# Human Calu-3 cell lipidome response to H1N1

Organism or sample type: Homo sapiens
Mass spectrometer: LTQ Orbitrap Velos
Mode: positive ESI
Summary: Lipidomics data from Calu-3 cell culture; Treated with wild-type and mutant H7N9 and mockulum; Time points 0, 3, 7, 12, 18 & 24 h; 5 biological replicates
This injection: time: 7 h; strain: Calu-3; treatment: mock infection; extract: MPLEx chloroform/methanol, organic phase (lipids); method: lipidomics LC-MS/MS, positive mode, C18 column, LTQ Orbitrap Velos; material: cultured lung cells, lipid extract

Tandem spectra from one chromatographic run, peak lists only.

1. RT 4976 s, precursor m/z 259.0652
# Major (> 20 %)
241.178 199.073 216.979 242.205 215.252
# Moderate (5–20 %)
175.134 213.166 240.194 159.128 203.240 185.141 165.118 123.163 145.125 201.257 90.082 157.064 183.071

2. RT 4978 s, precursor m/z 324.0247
# Major (> 20 %)
263.959 264.977
# Moderate (5–20 %)
306.278 305.258
# Minor (≤ 5 %)
280.200 307.118

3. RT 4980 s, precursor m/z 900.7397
# Major (> 20 %)
841.623 883.764 601.582 183.990
# Moderate (5–20 %)
882.319 603.590 840.480 464.284 864.827 842.827 621.591 577.726 754.562 492.521
# Minor (≤ 5 %)
732.740 602.542 520.521 644.513

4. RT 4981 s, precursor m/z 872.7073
# Major (> 20 %)
183.998 813.629 855.214 464.363 855.831
# Moderate (5–20 %)
854.285 490.448 836.682 812.425 492.551 748.660 599.702 575.723 504.383 563.659 856.577
# Minor (≤ 5 %)
601.658 809.724

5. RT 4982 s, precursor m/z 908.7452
# Major (> 20 %)
849.765
# Moderate (5–20 %)
848.781 183.977 891.113 607.524 890.452 625.473
# Minor (≤ 5 %)
725.681 626.391

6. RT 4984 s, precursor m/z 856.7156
# Major (> 20 %)
183.986
# Moderate (5–20 %)
797.694
# Minor (≤ 5 %)
838.844

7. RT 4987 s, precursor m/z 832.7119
# Major (> 20 %)
183.996 773.564
# Moderate (5–20 %)
815.048 185.106 355.095 186.056
# Minor (≤ 5 %)
594.649 649.554

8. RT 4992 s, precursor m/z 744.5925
# Major (> 20 %)
184.117 726.637 725.817 684.397 685.447
# Moderate (5–20 %)
603.685 686.406 701.896 727.556 657.972 547.881 553.417 654.342 385.365 669.396 642.541
# Minor (≤ 5 %)
702.716 546.275

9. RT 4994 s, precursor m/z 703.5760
# Major (> 20 %)
685.443 419.258 643.394 605.392 632.642 667.772 675.030 367.330 659.400 451.409 571.618 603.603 684.433 683.690 698.538 433.197 563.251 619.525

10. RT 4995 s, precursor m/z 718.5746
# Major (> 20 %)
184.037 593.383 701.603 660.524 657.728
# Moderate (5–20 %)
579.400 699.808 531.549 661.604 536.564 185.143 646.661 643.506 573.496 631.724 633.269 620.472 681.304

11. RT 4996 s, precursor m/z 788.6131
# Major (> 20 %)
184.039 770.587
# Moderate (5–20 %)
745.669 524.421 762.870 185.017 647.579 757.835 729.657 605.567 742.621 504.360 577.489 492.258 676.654 185.973 675.187 539.448

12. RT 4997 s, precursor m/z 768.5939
# Major (> 20 %)
709.501
# Moderate (5–20 %)
184.069 627.537 725.570
# Minor (≤ 5 %)
710.275 751.594

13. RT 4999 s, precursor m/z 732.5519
# Major (> 20 %)
184.051 713.816 714.661 672.322 715.523
# Moderate (5–20 %)
547.474 696.565 400.249 673.140 565.818 674.186 657.649 476.566 448.259 697.196 634.605 647.271 629.511

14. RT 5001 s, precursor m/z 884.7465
# Major (> 20 %)
183.938
# Moderate (5–20 %)
825.685 867.601 866.898 866.225 824.620
# Minor (≤ 5 %)
504.553 799.722 826.940

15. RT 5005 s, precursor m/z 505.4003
# Major (> 20 %)
487.319 488.319 445.171
# Moderate (5–20 %)
447.245 469.432 446.214 417.132 444.520 463.278 411.280
# Minor (≤ 5 %)
442.277 420.237 459.292 407.488 179.082 428.295 421.250 356.295

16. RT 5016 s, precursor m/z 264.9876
# Major (> 20 %)
222.977 264.987 223.978
# Moderate (5–20 %)
224.979 221.993
# Minor (≤ 5 %)
247.972

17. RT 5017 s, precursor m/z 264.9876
# Major (> 20 %)
247.179 180.940
# Moderate (5–20 %)
219.120 167.158 207.121 246.116 193.177 205.226 151.106 248.171 237.170 220.008 208.163 209.131 204.154 222.095 195.166 236.074

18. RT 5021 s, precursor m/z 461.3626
# Major (> 20 %)
443.409 401.122 444.473 403.182 289.129
# Moderate (5–20 %)
307.225 303.197 417.157 141.087 459.365 377.146 419.281 402.160 405.252 376.169 425.230 433.192 383.247

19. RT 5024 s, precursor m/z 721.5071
# Major (> 20 %)
183.985 703.473 594.594 661.666
# Moderate (5–20 %)
465.273 702.838 660.987 595.349 677.438 689.353 597.665 675.437 704.240 615.069 464.273 623.582 437.163 706.407

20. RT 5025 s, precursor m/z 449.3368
# Major (> 20 %)
431.327 390.799 389.082 432.287 407.191
# Moderate (5–20 %)
440.401 142.151 141.155 387.717 290.253 349.291 367.371 391.941 369.351 403.240 295.282 365.358 309.208

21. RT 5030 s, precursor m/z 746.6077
# Major (> 20 %)
183.981
# Moderate (5–20 %)
728.714 703.610 728.023 729.574 547.409 623.708 688.430
# Minor (≤ 5 %)
605.679 686.529 700.500 687.476

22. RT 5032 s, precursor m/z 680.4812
# Major (> 20 %)
662.328 624.392 403.287 622.249 595.073 623.237 620.291 381.192 633.455
# Moderate (5–20 %)
307.929 616.810 319.292 592.561 629.612 597.999 651.820 524.571 362.868

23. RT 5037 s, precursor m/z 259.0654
# Major (> 20 %)
241.191 199.156 217.134 240.231 242.139
# Moderate (5–20 %)
214.117 215.166 90.100 175.144 157.031 231.198 211.187 185.058 229.133 213.185 200.156 216.049 203.030

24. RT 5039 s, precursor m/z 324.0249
# Major (> 20 %)
264.038 264.945 306.133
# Moderate (5–20 %)
305.253 282.070 263.030 281.171
# Minor (≤ 5 %)
266.092 240.172 277.195

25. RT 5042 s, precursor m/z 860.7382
# Major (> 20 %)
183.982 185.038 843.550
# Moderate (5–20 %)
842.654 800.953 816.164 802.890 186.034 604.411 800.031 776.162 629.373 801.920 817.681 773.579 826.320 828.425
# Minor (≤ 5 %)
832.689

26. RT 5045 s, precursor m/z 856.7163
# Major (> 20 %)
183.963
# Moderate (5–20 %)
797.691
# Minor (≤ 5 %)
838.660

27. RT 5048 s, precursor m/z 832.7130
# Major (> 20 %)
183.995
# Moderate (5–20 %)
773.569 185.020 814.650
# Minor (≤ 5 %)
649.535 355.057

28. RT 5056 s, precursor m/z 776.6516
# Major (> 20 %)
184.040 758.661
# Moderate (5–20 %)
759.617 733.579 591.494 716.664 767.310 688.597 683.181 767.964
# Minor (≤ 5 %)
744.573 663.388 732.399 717.669

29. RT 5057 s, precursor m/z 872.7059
# Major (> 20 %)
183.991 855.757 854.520 813.650
# Moderate (5–20 %)
687.731 814.521 575.532 492.481 812.621 599.161 748.713
# Minor (≤ 5 %)
836.786 828.428 662.654 787.714 184.957 203.081 846.947

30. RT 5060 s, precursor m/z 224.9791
# Major (> 20 %)
206.213 178.898 167.038 208.043 182.973 181.942
# Moderate (5–20 %)
207.241 154.003 147.182 186.237 139.076
